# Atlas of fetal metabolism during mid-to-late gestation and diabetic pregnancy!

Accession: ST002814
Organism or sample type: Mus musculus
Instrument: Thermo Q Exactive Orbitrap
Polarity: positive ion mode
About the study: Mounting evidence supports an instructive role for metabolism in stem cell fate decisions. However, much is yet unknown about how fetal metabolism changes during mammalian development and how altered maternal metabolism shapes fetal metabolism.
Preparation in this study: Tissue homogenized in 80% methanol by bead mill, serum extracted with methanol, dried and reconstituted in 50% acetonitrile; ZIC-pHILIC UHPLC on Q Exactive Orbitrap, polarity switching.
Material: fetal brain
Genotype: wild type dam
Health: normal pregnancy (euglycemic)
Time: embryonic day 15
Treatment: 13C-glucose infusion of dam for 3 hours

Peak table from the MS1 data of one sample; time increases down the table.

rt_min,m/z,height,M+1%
11.05,546.9837,1.8e4,-
11.05,328.0564,1.6e4,-
11.05,189.1476,1.2e4,-
11.05,229.1983,8.7e3,-
11.05,242.1566,8.3e3,-
11.05,217.0809,6.3e3,-
11.11,212.0736,3.2e4,-
11.11,70.0655,1.8e4,-
11.11,402.2247,1.4e4,-
11.11,144.1377,1.2e4,-
11.11,527.9391,1.2e4,-
11.11,400.1453,1.1e4,-
11.11,214.1790,6.6e3,-
11.11,156.0694,6.0e3,-
11.16,464.0789,2.2e5,36
11.16,344.1830,1.1e5,13
11.16,250.0367,5.5e4,26
11.16,133.1130,4.8e4,-
11.16,486.0607,3.9e4,37
11.16,133.0913,3.7e4,-
11.16,212.1169,2.8e4,-
11.16,714.6407,1.8e4,-
11.16,133.1035,1.7e4,-
11.16,116.0837,1.3e4,-
11.16,133.1375,1.2e4,-
11.16,133.0860,1.2e4,-
11.16,387.1379,1.2e4,-
11.16,157.0851,9.3e3,-
11.16,275.0363,8.5e3,-
11.16,200.2000,8.5e3,-
11.16,272.0186,8.3e3,-
11.22,112.0868,1.1e5,-
11.22,155.0784,9.0e4,-
11.22,424.0998,6.8e4,-
11.22,163.1070,2.8e4,-
11.22,177.0602,2.4e4,-
11.22,212.0133,1.6e4,-
11.22,446.0819,1.5e4,-
11.22,196.0923,1.3e4,-
11.22,195.0582,1.3e4,-
11.22,96.9573,8.4e3,-
11.22,274.2724,8.3e3,-
11.22,253.1462,6.5e3,-
11.28,116.0568,1.1e4,-
11.28,177.0860,1.0e4,-
11.28,227.1378,6.2e3,-
11.28,201.1226,5.9e3,-
11.33,214.6456,1.3e4,-
11.33,235.0505,6.2e3,-
11.39,240.9238,1.1e4,-
11.39,151.0859,7.8e3,-
11.39,242.9060,7.5e3,-
11.39,201.1587,7.3e3,-
11.45,212.1789,1.1e4,-
11.45,112.0504,8.3e3,-
11.51,369.2475,1.6e5,18
11.51,100.1121,1.5e5,7
11.51,142.9475,9.5e4,-
11.51,203.0057,5.0e4,-
11.51,218.9831,2.2e4,-
11.51,217.9490,1.7e4,-
11.51,158.9213,1.3e4,-
11.51,212.1374,1.2e4,-
11.51,186.9111,7.6e3,-
11.51,152.0699,5.9e3,-
11.57,598.0648,1.0e5,20
11.57,179.1276,8.1e4,15
11.57,185.1276,7.4e4,-
11.57,212.0107,3.7e4,-
11.57,603.0212,3.6e4,-
11.57,358.0279,3.3e4,-
11.57,362.9831,2.2e4,-
11.57,405.0073,2.0e4,-
11.57,714.7236,1.3e4,-
11.57,625.0029,1.1e4,-
11.57,714.8893,9.4e3,-
11.57,180.9032,9.2e3,-
11.57,202.6462,8.9e3,-
11.57,277.0935,8.7e3,-
11.57,205.0033,8.3e3,-
11.57,180.1011,7.0e3,-
11.57,187.1321,5.7e3,-
11.57,206.1383,5.2e3,-
11.63,357.2475,1.7e5,19
11.63,499.0773,3.3e4,-
11.63,161.1495,2.8e4,-
11.63,422.0337,1.1e4,-
11.63,218.1489,8.7e3,-
11.63,183.9739,8.1e3,-
11.68,523.9952,1.7e5,13
11.68,372.2141,1.3e5,14
11.68,563.9745,5.8e4,24
11.68,144.1012,3.2e4,-
11.68,562.9910,2.9e4,-
11.68,586.9907,2.6e4,34
11.68,236.0720,2.4e4,-
11.68,161.1203,2.2e4,-
11.68,581.0014,2.0e4,-
11.68,585.9567,1.8e4,-
11.68,212.0682,1.6e4,-
11.68,545.9617,1.5e4,-
11.68,643.9398,1.3e4,-
11.68,161.0729,1.2e4,-
11.68,205.1174,1.2e4,-
11.68,161.1335,1.1e4,-
11.68,223.0892,1.1e4,-
11.68,567.9432,1.0e4,-
11.68,164.1273,9.3e3,-
11.68,143.0479,8.6e3,-
11.68,115.0752,6.8e3,-
11.68,118.0904,6.3e3,-
11.74,183.1095,5.8e4,-
11.74,212.0743,3.3e4,-
11.74,212.1171,3.0e4,-
11.74,545.9772,2.7e4,-
11.74,162.1248,2.6e4,-
11.74,243.1565,2.5e4,-
11.74,205.0915,2.4e4,-
11.74,281.0857,1.2e4,-
11.74,665.9228,9.0e3,-
11.74,116.1067,8.7e3,-
11.74,157.0277,8.3e3,-
11.74,250.1788,6.7e3,-
11.74,204.0068,6.5e3,-
11.74,268.1025,5.8e3,-
11.74,170.1280,5.7e3,-
11.74,152.0558,5.3e3,-
11.80,188.1384,2.8e4,-
11.80,332.0519,1.3e4,-
11.80,167.1059,7.8e3,-
11.80,153.0903,7.3e3,-
11.80,245.1484,5.1e3,-
11.86,162.9283,1.4e4,-
11.86,202.9207,1.4e4,-
11.86,221.0162,1.0e4,-
11.86,216.0655,1.0e4,-
11.86,165.0698,9.9e3,-
11.86,244.0322,9.3e3,-
11.86,254.1597,9.0e3,-
11.86,193.0010,8.1e3,-
11.86,200.2002,7.3e3,-
11.86,163.0746,7.2e3,-
11.86,216.1585,6.6e3,-
11.86,286.1998,6.4e3,-
11.86,187.1069,5.5e3,-
11.86,81.0450,5.5e3,-
11.92,163.0320,1.8e4,-
11.92,354.0339,1.3e4,-
11.92,219.9821,1.0e4,-
11.92,136.9492,6.9e3,-
11.92,133.0602,6.5e3,-
11.92,244.2257,6.2e3,-
11.97,325.1586,7.5e4,13
11.97,212.1301,5.6e4,-
11.97,128.9531,4.8e4,-
11.97,164.9293,4.1e4,-
11.97,186.9432,2.4e4,-
11.97,220.9240,2.2e4,-
11.97,256.0576,2.1e4,-
11.97,160.1072,2.0e4,-
11.97,242.9981,1.8e4,-
11.97,262.9057,1.1e4,-
11.97,203.0517,1.0e4,-
11.97,162.9062,9.4e3,-
11.97,297.9589,8.3e3,-
11.97,260.0092,7.5e3,-
11.97,354.0217,6.8e3,-
11.97,280.9824,6.6e3,-
11.97,239.9629,5.5e3,-
12.03,122.0060,3.5e4,-
12.03,261.1196,3.3e4,-
12.03,120.9719,2.8e4,-
12.03,201.9718,2.3e4,-
12.03,223.9532,2.2e4,-
12.03,144.9268,2.0e4,-
12.03,347.1403,1.9e4,-
12.03,274.0555,1.7e4,-
12.03,168.9453,1.7e4,-
12.03,197.0159,1.5e4,-
12.03,222.9197,1.5e4,-
12.03,405.1974,1.1e4,-
12.03,291.0671,1.0e4,-
12.03,239.9311,1.0e4,-
12.03,198.0001,8.6e3,-
12.03,290.0329,7.9e3,-
12.03,273.9585,6.8e3,-
12.03,166.9742,6.6e3,-
12.03,211.1684,5.8e3,-
12.09,193.0939,4.8e4,-
12.09,209.0680,2.6e4,-
12.09,203.9549,1.4e4,-
12.09,197.0076,9.6e3,-
12.09,226.9353,7.8e3,-
12.09,118.0816,5.2e3,-
12.15,275.0895,2.2e4,-
12.26,250.0496,1.2e5,-
12.26,146.1645,8.9e4,-
12.26,147.1585,6.6e4,-
12.26,84.0807,6.5e4,-
12.26,209.0738,6.5e4,-
